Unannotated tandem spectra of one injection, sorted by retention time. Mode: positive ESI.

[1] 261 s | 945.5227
<mass_to_charge>121.0805 317.1571 341.1592 417.0874 417.2082 435.2212 475.2505 493.2619 533.2963 551.3034 945.5223</mass_to_charge>
<rel_int>2 2 5 2 3 10 11 37 5 19 100</rel_int>

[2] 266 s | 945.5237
<mass_to_charge>107.9721 120.0531 271.1520 341.1600 435.2227 475.2523 493.2616 549.8499 551.3043 601.5556 609.3425 671.9892 711.5953 945.5233</mass_to_charge>
<rel_int>3 3 6 4 12 12 45 4 43 3 7 3 3 100</rel_int>

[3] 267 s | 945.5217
<mass_to_charge>164.9761 192.8187 227.0877 242.9837 247.7460 325.8239 417.2119 435.2164 475.2498 492.0746 493.2617 533.2877 551.3029 609.3445 618.5092 883.4053 945.5247</mass_to_charge>
<rel_int>3 4 4 5 3 4 5 11 14 4 55 10 48 6 4 4 100</rel_int>

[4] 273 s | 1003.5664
<mass_to_charge>87.0989 227.0898 283.1167 341.1579 435.2216 475.2536 493.2617 533.2966 551.3038 591.3377 609.3444 664.0101 1003.5662</mass_to_charge>
<rel_int>2 2 4 3 5 10 29 12 38 4 14 3 100</rel_int>

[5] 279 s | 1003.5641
<mass_to_charge>149.8204 199.0939 305.8060 348.9346 452.7234 475.2491 493.2599 515.8835 519.2315 533.2901 551.3040 609.3460 1003.5634</mass_to_charge>
<rel_int>5 5 10 5 5 14 37 5 5 14 53 28 100</rel_int>

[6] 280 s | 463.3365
<mass_to_charge>161.0959 175.1116 358.2547 463.3364</mass_to_charge>
<rel_int>5 12 100 51</rel_int>

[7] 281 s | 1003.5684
<mass_to_charge>84.9979 475.2484 493.2634 533.2900 551.3041 609.3417 1003.5638</mass_to_charge>
<rel_int>5 10 36 16 68 25 100</rel_int>

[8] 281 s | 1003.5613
<mass_to_charge>111.9567 120.1077 199.0947 210.1373 369.4540 475.2552 493.2623 501.0284 533.2927 551.3020 609.3461 667.3958 817.2665 997.5364 1003.5668</mass_to_charge>
<rel_int>5 5 7 6 7 11 31 6 17 51 33 8 7 7 100</rel_int>

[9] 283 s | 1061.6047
<mass_to_charge>78.8942 78.9177 90.8915 91.9262 231.9848 310.3857 440.7613 493.2579 533.2886 551.3026 609.3432 698.1230 1061.6091</mass_to_charge>
<rel_int>5 5 5 5 7 6 5 27 10 35 21 7 100</rel_int>

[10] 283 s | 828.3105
<mass_to_charge>89.0603 102.0917 149.0234 193.0495 828.3060</mass_to_charge>
<rel_int>5 100 10 12 18</rel_int>

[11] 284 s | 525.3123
<mass_to_charge>87.0446 100.0760 147.0806 161.0961 175.1115 189.1273 336.2166 378.2264 378.2650</mass_to_charge>
<rel_int>4 4 7 12 7 100 85 34 23</rel_int>

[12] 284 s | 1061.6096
<mass_to_charge>76.9996 106.1419 332.0129 365.3141 375.3421 443.0689 493.2619 533.2940 551.3044 591.3297 609.3424 610.9778 797.3168 896.9628 1061.6075</mass_to_charge>
<rel_int>5 5 7 5 5 4 13 7 31 5 29 6 5 6 100</rel_int>

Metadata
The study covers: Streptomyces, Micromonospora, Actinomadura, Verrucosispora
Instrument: Q Exactive
Preparation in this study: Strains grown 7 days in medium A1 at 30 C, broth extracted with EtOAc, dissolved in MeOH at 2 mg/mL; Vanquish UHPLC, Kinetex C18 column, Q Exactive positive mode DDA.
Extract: ethyl acetate
Method: Q Exactive, C18, positive mode
Time: 7 days
Material: bacterial culture crude extract
Medium: medium A1
Strain: PTE-015
Dataset: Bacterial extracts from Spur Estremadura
